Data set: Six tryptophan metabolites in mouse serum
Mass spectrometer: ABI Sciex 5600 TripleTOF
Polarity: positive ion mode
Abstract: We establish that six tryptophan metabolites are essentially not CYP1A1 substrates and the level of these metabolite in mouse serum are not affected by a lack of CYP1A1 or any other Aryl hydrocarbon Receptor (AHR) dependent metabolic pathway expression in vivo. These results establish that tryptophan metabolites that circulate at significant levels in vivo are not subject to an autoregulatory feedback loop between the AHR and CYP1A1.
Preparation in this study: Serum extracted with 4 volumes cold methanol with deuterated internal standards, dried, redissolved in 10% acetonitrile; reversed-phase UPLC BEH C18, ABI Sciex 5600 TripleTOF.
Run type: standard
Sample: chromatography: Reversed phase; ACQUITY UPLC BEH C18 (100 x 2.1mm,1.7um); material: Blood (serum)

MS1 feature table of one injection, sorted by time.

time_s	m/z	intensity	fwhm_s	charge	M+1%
1023	826.0522	1.2e3	23	-	-
1023	397.1838	1.1e3	39	-	-
1023	862.6315	1.1e3	13	-	-
1026	768.5507	4.4e3	18	1	66
1026	815.0555	4.4e3	23	-	-
1026	820.6164	4.0e3	65	-	-
1026	819.5891	2.6e3	23	-	-
1026	803.0558	2.3e3	41	-	-
1026	397.8320	1.4e3	28	-	-
1028	784.0922	3.6e3	16	-	-
1028	818.5830	2.8e3	36	-	-
1028	773.6173	2.6e3	18	-	-
1028	798.0955	2.4e3	36	-	-
1028	779.5640	2.0e3	13	-	-
1028	777.5620	1.8e3	47	-	-
1031	839.5629	1.8e3	8	2	81
1031	908.5092	1.5e3	16	-	-
1031	627.5330	1.4e3	31	-	-
1033	736.5727	5.6e3	150	-	-
1033	786.6782	3.8e3	44	-	-
1033	824.6128	2.5e3	36	-	-
1036	822.6260	3.3e3	47	-	-
1036	771.5701	1.6e3	41	-	-
1036	821.5830	1.6e3	60	-	-
1036	810.0423	1.5e3	31	-	-
1036	862.5124	1.5e3	10	-	-
1036	810.0946	1.4e3	31	-	-
1036	786.1074	1.3e3	18	-	-
1036	809.0203	1.3e3	18	-	-
1039	785.6571	3.4e3	16	-	-
1039	815.6248	3.0e3	73	-	-
1039	798.0870	2.8e3	34	-	-
1039	799.5971	2.8e3	36	-	-
1039	800.6067	2.5e3	23	-	-
1039	780.5688	1.2e3	10	-	-
1041	805.5753	2.0e3	34	-	-
1041	408.7543	1.7e3	26	2	60
1041	882.4835	1.5e3	44	-	-
1041	810.0219	1.2e3	16	-	-
1044	776.5554	3.0e3	31	-	-
